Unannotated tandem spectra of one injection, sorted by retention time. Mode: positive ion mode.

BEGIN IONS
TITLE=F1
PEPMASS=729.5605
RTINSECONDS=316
109.1023 109
149.0939 118
187.0072 120
187.1515 131
188.9856 111
205.0810 184
223.1307 124
289.1819 149
301.1519 122
323.0989 140
329.1706 262
330.1791 373
357.1913 164
359.2169 524
360.2208 149
361.2290 118
375.2119 999
376.1615 122
376.2149 597
377.2327 346
379.2104 113
393.2228 435
394.2229 153
399.1730 120
483.2688 278
541.3121 164
568.3343 111
727.3485 113
END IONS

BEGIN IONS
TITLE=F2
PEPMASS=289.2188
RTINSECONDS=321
93.0706 526
104.0583 552
105.0677 723
131.0841 736
157.0974 513
159.0792 605
162.1007 513
163.1413 578
165.0943 539
166.0854 526
167.0847 539
173.1326 999
175.0311 671
175.1443 513
183.8631 526
187.0723 591
197.0924 697
204.1509 697
205.1189 591
213.1207 723
218.1874 644
223.2226 618
243.1861 565
243.9720 526
245.1578 749
273.1754 947
284.0856 710
286.1557 710
END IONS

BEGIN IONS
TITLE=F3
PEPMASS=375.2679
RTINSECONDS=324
129.0654 261
143.0834 252
159.1158 177
162.9733 226
173.0957 182
181.0954 191
189.0842 330
192.1094 330
193.0827 237
201.1209 217
223.0855 266
223.1309 284
235.1280 999
236.1297 194
250.1184 188
261.1508 261
275.1553 249
301.1731 255
329.1712 542
329.2209 255
331.1825 226
341.2106 353
343.2149 223
344.2268 237
359.1493 206
359.2156 385
360.2237 324
373.1917 324
END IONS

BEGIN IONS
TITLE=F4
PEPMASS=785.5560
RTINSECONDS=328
159.0341 88
179.0671 137
199.0725 177
238.0644 85
259.1320 105
275.1599 409
276.1601 108
288.1635 120
289.1755 125
320.6776 105
326.1572 82
327.1443 88
331.1485 325
371.1833 166
373.1934 83
374.2065 103
382.1989 85
393.2215 999
394.2271 224
395.2301 119
409.1953 83
413.2757 82
415.2074 522
416.2112 170
417.2213 745
418.2252 187
419.2330 113
420.2477 117
END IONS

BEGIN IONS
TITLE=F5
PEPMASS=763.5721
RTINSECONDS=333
149.0576 27
205.0766 20
223.1269 25
233.1096 22
234.1587 22
235.1295 24
249.1441 34
250.1559 33
263.1635 31
275.1596 145
289.1760 29
291.1573 40
347.1816 28
359.2180 117
360.2189 21
361.2185 26
375.2149 26
391.2033 33
393.2231 999
394.2260 173
395.2316 61
END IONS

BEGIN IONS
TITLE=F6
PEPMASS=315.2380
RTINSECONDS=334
115.0497 119
119.0828 106
133.1010 115
135.0807 108
138.1349 111
145.1000 130
148.8810 121
149.0243 111
153.0921 106
156.0663 132
184.1061 155
193.1642 121
196.1018 111
201.1280 119
216.1139 121
230.1598 111
235.1337 404
245.2264 102
249.1460 113
269.1942 123
274.1244 119
275.2054 189
276.2010 115
294.9624 104
296.0367 108
299.1989 159
311.0778 108
313.1759 999
END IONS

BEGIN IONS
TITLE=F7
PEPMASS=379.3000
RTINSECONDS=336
141.0671 113
143.0663 171
157.0953 113
157.1200 143
166.0471 145
169.1017 115
199.1466 127
205.1278 157
235.1301 964
235.1685 129
236.1351 314
241.2381 125
247.0689 118
249.1506 120
250.1501 374
261.1488 157
269.1454 120
289.1790 125
290.1819 125
291.1548 415
313.1772 164
331.1865 484
332.1891 159
343.2255 242
360.2191 198
361.2373 436
377.1555 166
377.2321 999
END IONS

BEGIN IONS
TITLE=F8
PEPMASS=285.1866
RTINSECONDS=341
105.0699 775
130.0694 792
143.0480 723
145.0857 758
145.1073 844
154.8728 689
165.0689 706
174.0820 861
180.0939 741
186.0775 741
199.9754 792
203.1428 999
204.0914 706
206.1065 792
206.9646 689
209.1175 706
218.0906 741
231.0663 775
232.1203 723
241.1144 723
247.0689 878
254.1133 827
256.1277 775
258.1265 844
269.1291 758
271.1441 775
275.1438 930
281.3385 758
END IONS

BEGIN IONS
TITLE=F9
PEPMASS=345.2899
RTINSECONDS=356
74.9397 549
91.0579 571
97.0660 538
105.0698 560
107.0477 615
129.0860 582
130.0738 615
140.9821 549
148.1292 692
151.1113 593
165.0560 582
169.1258 736
185.0972 648
191.1420 571
195.0275 538
195.0885 538
196.0879 626
197.0927 538
199.1066 560
233.0945 549
234.1531 560
239.1785 988
275.2195 549
281.1862 999
300.2015 659
301.2197 615
327.2327 758
328.2344 626
END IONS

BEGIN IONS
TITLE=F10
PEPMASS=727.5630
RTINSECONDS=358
97.9643 109
158.0670 164
167.0644 92
179.1076 96
181.0729 98
209.1091 92
213.1316 96
219.0998 229
227.0993 103
237.0281 92
243.1245 89
245.1084 107
273.1443 201
287.1546 223
313.1388 89
329.0938 94
330.1742 122
331.1516 199
331.1926 126
347.2167 207
358.2081 94
359.2146 133
377.2274 122
386.1943 89
419.1789 96
419.2390 999
420.2404 373
422.2460 96
END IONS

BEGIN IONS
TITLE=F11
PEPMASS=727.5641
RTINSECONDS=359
110.0294 156
120.0536 172
164.0708 153
179.0619 215
199.0690 244
210.0513 153
273.1899 206
275.1243 153
276.1057 175
287.1562 325
301.1397 153
313.1373 247
317.7198 175
331.1443 425
331.1816 346
332.1565 209
332.1849 212
340.1685 159
365.0738 162
365.1841 156
370.2714 153
395.2329 200
399.1176 162
407.3423 165
419.2380 999
420.2421 500
421.2456 284
641.3469 193
END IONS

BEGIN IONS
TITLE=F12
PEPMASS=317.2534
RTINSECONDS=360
96.0705 390
124.0528 343
134.0971 351
135.0784 359
143.0765 343
159.0743 382
167.0333 398
167.0950 367
175.1550 429
185.0905 343
193.1504 343
195.0831 375
195.1082 429
201.0970 351
203.1030 375
203.1909 390
204.0970 453
209.1017 437
215.0532 343
225.9518 421
270.1355 375
273.1763 601
274.1865 335
292.0235 343
297.1988 359
307.1658 328
315.1882 999
315.2220 382
END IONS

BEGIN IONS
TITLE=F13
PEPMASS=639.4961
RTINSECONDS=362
164.0777 53
187.9391 49
193.0773 47
195.1146 42
204.1130 98
205.0825 282
205.1191 46
206.0860 65
221.1106 58
237.1198 52
245.1134 157
246.1138 79
247.1240 42
266.0200 44
285.1459 184
286.1490 53
309.7946 51
313.1714 116
314.1746 64
329.1723 62
331.1867 999
331.2394 42
331.2669 43
332.1902 269
333.1952 64
335.1261 42
363.2427 66
531.3132 48
END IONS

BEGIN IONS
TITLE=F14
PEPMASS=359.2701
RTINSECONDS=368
99.0349 541
107.0520 576
115.0456 612
121.0982 576
133.0665 541
135.1179 670
142.0786 541
143.0934 541
147.0824 964
165.1278 541
167.0824 576
174.0769 623
185.0917 882
186.9828 553
195.1001 576
207.0965 541
217.1219 541
243.1431 623
248.1621 599
259.1798 599
269.1424 623
279.0667 564
281.0917 588
288.1629 658
300.2193 612
315.1925 999
315.2477 599
343.2210 753
END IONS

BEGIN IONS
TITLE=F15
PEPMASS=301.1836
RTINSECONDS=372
100.1155 425
119.0810 574
124.0134 608
131.0817 459
142.0409 574
159.0396 425
159.0808 597
161.0615 528
171.8628 505
173.1306 459
211.0046 425
212.9199 402
216.1498 459
221.1112 459
225.1096 551
235.0654 448
245.0870 597
246.0757 413
249.1574 425
256.0657 494
268.9666 574
272.1387 735
299.1901 586
299.3032 999
END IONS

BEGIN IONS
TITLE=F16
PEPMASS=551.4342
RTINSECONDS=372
52.9989 246
142.0538 236
156.0737 236
179.0809 261
199.0943 339
227.1357 266
231.0336 236
233.1179 236
243.1280 231
245.1151 241
251.0963 207
264.1607 266
304.0216 285
305.1101 207
340.1103 207
351.1062 241
361.1718 207
375.2326 226
419.2298 231
425.2198 438
426.2394 276
444.0742 251
465.2469 999
470.2895 212
477.2509 236
478.9917 256
499.8295 236
504.3024 226
END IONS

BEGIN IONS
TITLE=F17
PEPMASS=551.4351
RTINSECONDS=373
98.0333 493
111.0422 588
127.0334 811
131.0816 529
147.0800 470
185.0502 482
199.0923 999
201.1623 493
229.1616 493
255.0918 576
261.1607 552
265.1123 564
303.1401 505
319.1689 576
324.9406 529
371.1107 646
395.1752 564
396.8030 493
406.1583 682
425.2117 564
444.7533 505
454.7309 693
465.2438 952
465.3171 482
466.2277 588
509.2121 482
533.2885 482
549.3513 482
END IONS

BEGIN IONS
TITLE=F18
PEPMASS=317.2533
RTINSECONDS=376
91.0503 147
109.1042 135
129.0678 144
131.9851 123
149.0193 159
157.1073 126
159.0791 165
161.0911 156
163.0039 120
176.0726 126
178.0084 123
183.0382 135
193.0922 114
240.9843 117
255.1654 150
257.0242 159
262.2643 114
263.1482 114
271.0749 150
272.0490 132
277.2106 114
284.1592 138
286.1791 123
307.1272 162
311.1759 188
314.6684 162
315.1098 138
315.1882 999
END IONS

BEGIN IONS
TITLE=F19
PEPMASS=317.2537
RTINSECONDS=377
61.0882 259
92.0558 152
117.0715 138
131.0835 368
137.1309 152
143.0788 124
152.0080 131
157.1123 138
163.1488 188
163.9761 124
177.0909 166
230.1140 138
233.0002 135
236.1918 174
239.0849 145
245.9124 156
248.1678 149
255.1706 127
265.1764 127
271.2027 195
273.2320 127
294.1357 170
295.1913 170
298.1806 159
298.9269 152
315.1523 149
315.1901 999
END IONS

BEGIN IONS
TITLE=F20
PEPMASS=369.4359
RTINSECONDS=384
88.0072 134
111.0755 122
117.0672 125
124.1192 175
129.0724 137
136.1166 137
147.1158 122
150.1049 175
165.0865 131
166.0725 143
179.0375 131
179.0972 125
181.0803 128
187.0694 181
195.1358 235
196.1296 122
205.1159 152
241.1883 137
243.0774 175
267.1342 178
268.0719 146
315.1876 152
324.3242 999
325.2196 134
325.3275 553
326.3321 122
331.8862 131
350.2587 131
END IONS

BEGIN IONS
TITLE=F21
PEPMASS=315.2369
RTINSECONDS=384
95.1153 114
116.8931 99
118.9484 118
119.0440 97
148.0810 114
163.0705 95
173.0963 107
187.1190 114
203.0986 147
206.1268 103
206.1925 97
215.1062 99
217.0663 101
217.1203 114
218.0880 116
218.1232 111
231.0908 109
233.9740 111
235.1336 105
238.0527 111
242.0180 105
246.1285 116
248.9027 101
263.1554 130
279.1666 99
287.6836 107
312.6812 208
313.1774 999
END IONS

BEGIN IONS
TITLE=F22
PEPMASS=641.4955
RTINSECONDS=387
154.0583 47
163.0691 112
164.0800 47
167.0669 69
169.1029 51
189.1336 59
196.1301 47
203.0977 77
204.1115 174
205.1138 51
214.0683 50
219.0966 75
221.1121 78
229.1591 51
235.1306 44
245.1130 804
246.1174 171
273.0453 46
287.1550 46
301.1133 46
315.1908 109
316.1948 56
331.1929 96
333.1586 51
333.2014 999
334.2058 327
335.2175 59
639.4124 181
END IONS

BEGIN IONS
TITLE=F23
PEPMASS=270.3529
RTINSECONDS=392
57.0462 770
117.0696 785
124.9880 628
125.0948 714
135.0555 856
137.1311 728
140.9918 728
142.0596 671
149.0974 642
153.9554 642
155.1095 999
158.0620 856
170.1084 628
173.0098 742
175.1130 642
183.0386 656
199.1574 756
201.0465 714
209.2156 785
211.1025 770
213.1235 656
219.2120 700
224.1129 714
247.9802 770
251.1968 813
255.0948 671
262.8130 685
264.2443 728
END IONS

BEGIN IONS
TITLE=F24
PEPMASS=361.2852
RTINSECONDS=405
119.0938 380
125.9310 429
145.0618 347
158.9691 388
165.0255 380
167.0669 388
191.0927 339
201.1707 413
231.1317 694
232.1417 380
235.1260 421
250.8657 405
272.1769 999
272.8840 487
282.9019 363
286.3212 355
301.1752 363
305.2125 405
313.1768 620
314.1820 396
315.2024 396
318.1462 355
323.0382 347
338.9126 347
340.1831 380
341.2301 347
357.0262 429
359.2149 958
END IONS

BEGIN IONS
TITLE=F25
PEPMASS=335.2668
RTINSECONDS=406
135.0764 91
164.0788 37
205.0822 62
206.1267 999
207.1286 86
208.1301 22
219.1337 22
223.1295 53
235.1298 52
238.1124 35
245.1106 26
247.1285 123
248.1314 25
275.1617 21
317.2059 34
318.2151 34
333.2021 33
END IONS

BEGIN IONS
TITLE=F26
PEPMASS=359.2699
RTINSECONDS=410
110.0713 98
142.0171 78
144.0689 79
152.0550 91
157.0629 95
188.1468 87
192.1092 273
193.1154 79
207.0995 84
213.1215 173
220.9324 132
221.1189 180
222.1154 81
232.1403 124
233.1132 999
234.1178 203
235.1299 89
245.1366 81
272.1384 97
272.1704 111
273.1451 376
274.1484 219
288.9183 89
289.1742 84
313.1761 114
341.2071 303
342.2105 79
357.1949 113
END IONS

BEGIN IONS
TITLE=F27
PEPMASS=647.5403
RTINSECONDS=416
135.0785 52
151.0943 60
158.8560 51
164.0731 50
191.1064 51
192.1174 52
206.1200 91
207.0977 641
208.0997 159
209.1133 54
223.1321 59
231.0814 70
247.1279 97
248.1353 70
315.1945 51
316.2110 58
317.2056 169
318.2229 51
319.2186 130
334.2071 96
335.2171 999
336.2195 225
337.1758 51
375.2624 54
527.4804 51
549.8078 59
570.5615 56
645.4379 71
END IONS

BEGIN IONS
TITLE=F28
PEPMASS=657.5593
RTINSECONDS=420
109.0652 90
165.0567 75
207.1069 90
208.1111 73
226.9484 73
247.1166 81
266.1703 103
284.3313 82
293.0799 88
295.0868 86
307.8546 90
314.2746 77
317.2099 105
318.2245 107
321.2351 77
333.1974 171
335.2181 714
336.2256 262
337.2135 82
344.2227 84
345.0927 88
345.1280 84
345.2389 999
346.2397 487
350.1897 122
588.8514 97
615.3503 75
655.3417 79
END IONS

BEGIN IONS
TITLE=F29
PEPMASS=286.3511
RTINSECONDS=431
113.0625 144
117.0692 157
131.9941 137
133.0985 124
147.1181 134
170.0505 164
175.9853 117
183.1295 134
191.1802 164
200.0340 144
204.0596 154
206.0345 187
209.0911 120
212.1557 127
213.1163 154
220.9308 150
237.8062 194
240.9203 200
243.0864 160
246.9932 120
251.1670 134
266.2823 130
268.2999 241
268.8738 134
269.1023 134
271.2384 134
284.2927 404
284.3286 999
END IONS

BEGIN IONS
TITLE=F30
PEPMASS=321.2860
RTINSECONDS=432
105.0675 243
107.0866 295
125.0944 260
131.0833 254
138.1323 341
139.1118 300
145.0973 491
147.1132 381
157.0996 271
159.0815 266
162.9783 254
177.9153 283
187.1127 271
209.1115 295
217.1577 335
227.8069 289
231.1665 289
262.9057 277
273.1823 266
275.2004 618
276.1997 612
293.9032 295
299.1020 295
301.2260 266
303.2328 347
305.2567 277
319.1774 248
319.2230 999
END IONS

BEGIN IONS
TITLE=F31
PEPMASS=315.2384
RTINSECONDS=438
118.9068 275
119.0848 211
124.1258 264
137.1330 217
145.0950 227
151.0744 217
153.1214 233
155.1064 428
183.1433 238
207.0557 211
213.0728 222
215.2046 238
229.1758 206
233.1883 217
243.0803 238
245.8092 211
251.2000 999
271.1655 396
275.1497 222
280.2273 233
286.1856 254
287.1763 264
296.1184 248
303.1809 211
308.1742 211
309.1882 259
312.7117 275
313.2027 375
END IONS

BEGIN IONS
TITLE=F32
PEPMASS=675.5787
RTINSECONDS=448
110.0310 58
123.0379 44
151.0818 44
177.1253 63
178.1313 44
181.0841 67
195.1047 44
234.1190 46
234.1563 80
235.1282 189
236.1332 44
263.1590 73
273.1505 53
275.1612 111
276.1620 100
303.1927 52
315.1949 107
316.1917 90
317.2002 54
319.2225 66
334.2174 46
337.2339 771
338.2380 164
343.2229 159
344.2277 49
361.2338 999
362.2382 281
363.2374 73
END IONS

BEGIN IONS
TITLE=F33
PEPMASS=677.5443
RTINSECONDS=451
84.0240 58
110.0352 65
182.0833 58
193.0227 61
193.0807 102
195.1021 56
207.0988 454
208.1000 111
234.1601 111
236.2311 65
263.1642 55
273.1460 55
274.1502 89
275.1585 184
276.1598 130
279.1587 62
285.1897 67
315.1885 138
319.2315 85
337.2328 822
338.2370 336
339.2372 101
343.2173 415
344.2242 159
361.2328 999
362.2377 447
362.8817 68
363.2404 77
END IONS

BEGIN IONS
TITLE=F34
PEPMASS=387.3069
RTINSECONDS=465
135.0766 53
178.0944 49
181.0825 40
191.0980 40
217.1193 384
218.1245 196
219.1415 34
220.1411 53
221.1105 72
257.1519 124
258.1574 999
259.1633 180
260.1715 74
261.1399 94
271.1649 40
273.1415 42
275.1612 75
287.1592 96
290.1459 36
298.1597 35
299.1609 550
300.1642 90
301.1708 63
307.1582 35
316.1585 35
329.2391 40
369.2357 169
370.2480 91
END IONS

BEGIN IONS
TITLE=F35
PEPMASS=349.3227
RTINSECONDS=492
107.0678 719
109.1047 694
119.0888 536
137.0512 536
145.0994 463
157.0993 451
159.1163 463
201.1272 536
203.1816 475
206.8978 682
208.1449 500
235.1241 999
235.1766 573
245.8929 548
254.2232 487
267.2017 463
285.2241 548
287.2229 621
299.1530 646
299.9005 439
301.1390 585
302.8839 317
303.2299 292
329.1280 560
331.2531 402
347.1706 329
347.2463 353
END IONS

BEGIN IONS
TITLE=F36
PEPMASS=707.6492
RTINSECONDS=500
110.0308 57
149.0959 39
165.0449 34
175.1067 35
179.0661 47
190.0585 42
193.1179 125
195.0599 32
214.2240 36
226.9449 36
226.9659 39
251.1636 37
253.1610 33
255.1536 32
263.1601 579
264.1606 62
265.1674 36
275.1572 45
291.1849 37
347.2497 33
362.9133 34
363.2217 35
365.1283 35
365.2644 999
366.2688 216
367.2724 36
455.7893 35
477.3035 34
END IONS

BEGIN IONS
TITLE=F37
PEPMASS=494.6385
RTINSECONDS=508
159.0812 660
165.9130 539
181.0451 443
210.0645 408
226.9487 643
242.2915 391
255.9015 417
270.3176 486
275.1548 582
288.9198 747
289.9276 669
306.9239 426
316.8848 382
347.2508 365
363.2448 382
366.2718 365
369.8366 443
370.0433 382
396.8323 382
402.7377 417
424.9101 391
430.8631 400
449.2160 999
449.3003 634
478.4961 400
479.3846 391
491.1782 400
492.4449 408
END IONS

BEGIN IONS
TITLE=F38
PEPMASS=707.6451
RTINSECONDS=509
110.0372 79
159.0827 90
177.1288 67
187.9655 90
193.1164 89
220.9351 77
226.9481 87
233.1118 92
233.1817 65
235.1304 212
236.1573 65
263.1634 115
273.1489 68
317.2144 77
338.1324 68
362.9376 68
364.2301 72
365.2648 999
366.2689 204
366.9106 80
370.1620 70
641.7946 80
689.2905 72
704.2574 84
704.4054 92
704.6371 80
705.4146 79
705.4759 68
END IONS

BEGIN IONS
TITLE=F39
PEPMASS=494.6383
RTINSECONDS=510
107.0516 251
124.9475 227
187.0093 263
223.1271 306
227.1405 221
287.2471 233
287.9829 343
288.9176 999
290.9254 263
292.9044 349
318.7944 263
324.2581 214
335.1825 221
335.2080 233
348.2573 282
350.8844 233
352.1680 294
356.9122 269
362.9139 276
416.7171 257
418.8976 306
424.8896 355
425.1449 269
443.2795 288
447.2861 227
448.3179 337
449.2085 380
488.8530 257
END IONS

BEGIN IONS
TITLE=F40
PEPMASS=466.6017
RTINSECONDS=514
195.2270 651
207.0697 594
236.1269 564
239.1458 594
242.2811 753
267.0620 869
283.1897 666
285.0986 999
309.2821 666
326.8754 608
328.9333 608
332.9303 564
365.2608 811
378.2316 723
386.7479 651
405.8392 579
407.2317 564
408.2283 695
411.0198 753
411.2700 622
413.1570 680
419.8425 564
429.0640 579
430.2934 898
436.3753 695
451.3649 680
462.1644 637
464.7652 680
END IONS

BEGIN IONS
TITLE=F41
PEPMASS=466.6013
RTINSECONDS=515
135.0501 613
194.9350 719
224.0611 841
226.0256 701
227.0831 929
228.1069 912
242.2427 613
262.8665 754
266.0805 912
277.1931 719
320.1669 666
321.0008 894
326.9185 684
344.8739 824
346.8838 631
347.3413 543
353.1893 701
353.2738 561
354.2620 719
354.8691 719
357.8409 631
359.3484 666
367.1852 684
378.1308 666
381.2293 999
420.2176 701
428.2315 701
459.8994 613
END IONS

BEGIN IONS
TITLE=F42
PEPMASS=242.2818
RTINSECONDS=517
99.8937 535
111.1094 507
114.9530 507
125.1051 929
137.9588 648
145.0633 549
153.1208 535
159.0923 535
161.0222 858
165.9871 577
174.0416 690
174.8118 563
175.1198 507
180.1436 831
180.9779 535
185.0515 521
188.9844 521
197.1529 732
200.1318 999
207.1409 732
215.0812 493
215.9490 563
219.9301 788
233.1361 886
233.9388 535
242.2826 971
END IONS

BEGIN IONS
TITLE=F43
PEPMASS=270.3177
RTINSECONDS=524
44.9788 826
68.0502 711
131.0899 672
132.9881 999
143.1427 884
158.9633 672
170.0868 961
193.8169 845
195.9924 884
200.1181 980
201.0934 711
201.2007 903
203.1420 826
206.1542 807
208.9843 941
212.1379 749
213.8604 672
214.9153 730
224.1684 865
251.1040 692
254.1789 672
263.8129 692
END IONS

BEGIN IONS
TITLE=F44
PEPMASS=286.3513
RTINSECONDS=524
128.0948 734
220.9366 978
241.0701 978
243.2443 815
244.2603 999
268.2955 632
269.2977 856
270.2947 673
284.2858 876
284.3195 836
END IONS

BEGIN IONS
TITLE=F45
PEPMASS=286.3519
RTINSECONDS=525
133.0958 199
144.8932 219
155.9885 245
161.9048 219
162.9931 219
167.0864 235
175.0750 301
175.2278 224
184.8905 245
210.1422 260
211.1271 199
216.9416 224
220.9353 224
224.9704 250
238.2076 286
242.9336 194
244.2631 184
268.2974 286
277.7000 337
284.2941 999
END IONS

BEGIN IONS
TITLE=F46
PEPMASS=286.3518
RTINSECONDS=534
90.0426 54
107.9615 66
141.1590 63
149.1308 57
153.8584 72
163.8075 72
178.1275 58
180.0238 70
184.8922 64
220.9323 180
238.8905 70
245.0013 69
245.8494 58
248.2425 67
267.1108 52
268.3037 73
284.2939 999
END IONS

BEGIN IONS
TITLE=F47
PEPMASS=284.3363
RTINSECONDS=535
99.0562 596
113.1402 854
114.0970 564
121.1063 854
126.0978 806
126.1247 709
133.9745 645
134.9114 612
149.1331 822
217.1559 660
219.0750 757
223.1385 774
232.9052 725
237.2076 564
254.9599 999
256.8256 564
263.9453 580
265.1690 725
265.2111 660
266.7269 709
267.2570 838
268.3024 806
282.2852 789
END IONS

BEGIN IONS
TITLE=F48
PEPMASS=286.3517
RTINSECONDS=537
51.0421 41
113.1317 43
161.9455 45
172.0468 65
182.0641 55
190.0367 43
195.8586 40
214.9793 46
220.9319 39
224.0104 49
225.8879 42
229.1933 42
234.9416 53
238.9425 41
242.2457 45
245.1882 61
245.8710 45
247.0113 41
253.9313 54
257.1126 72
260.0474 71
262.1054 42
268.3065 42
284.1504 46
284.2052 50
284.2924 999
END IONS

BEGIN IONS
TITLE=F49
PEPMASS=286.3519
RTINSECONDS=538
89.0574 122
109.0996 107
113.1296 139
144.1396 119
146.8933 107
157.1840 150
159.0284 107
180.1838 127
183.2287 167
205.9940 113
218.9161 127
220.9346 382
221.9360 110
224.8481 141
227.0050 102
233.0560 99
233.8294 113
236.0257 119
246.7392 124
246.9800 141
259.7521 130
259.8740 116
261.9024 99
268.3000 198
283.8127 99
284.2932 999
END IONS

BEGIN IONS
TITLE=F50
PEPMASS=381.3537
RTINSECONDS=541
109.1002 593
145.9397 781
149.0067 765
153.0471 859
189.1296 983
191.1081 702
243.9679 609
286.2993 546
291.1351 609
292.9275 625
314.8579 562
315.2853 999
323.2224 968
360.2521 656
369.9436 593
377.2603 625
377.7321 656
378.7849 702
379.1685 546
379.2150 562
END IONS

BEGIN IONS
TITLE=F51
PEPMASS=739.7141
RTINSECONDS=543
95.0002 37
123.1318 45
180.1544 53
189.8857 44
194.9321 47
225.1436 53
235.1307 37
253.0598 37
263.1633 36
287.1586 39
293.1591 41
318.7296 45
368.1695 38
381.0963 89
381.1707 41
381.2968 999
382.2977 412
383.2651 40
383.2983 151
417.7811 39
441.3487 44
454.4308 39
488.3546 47
560.8592 39
562.8311 45
621.6458 40
719.5716 38
737.0757 39
END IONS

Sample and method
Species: Cyanobacteria
Instrument: maXis
Preparation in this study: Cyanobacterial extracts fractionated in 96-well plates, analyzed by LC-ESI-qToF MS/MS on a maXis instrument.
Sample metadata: method: LC-ESI-qToF MS/MS, maXis
Dataset: Cyanobacteria
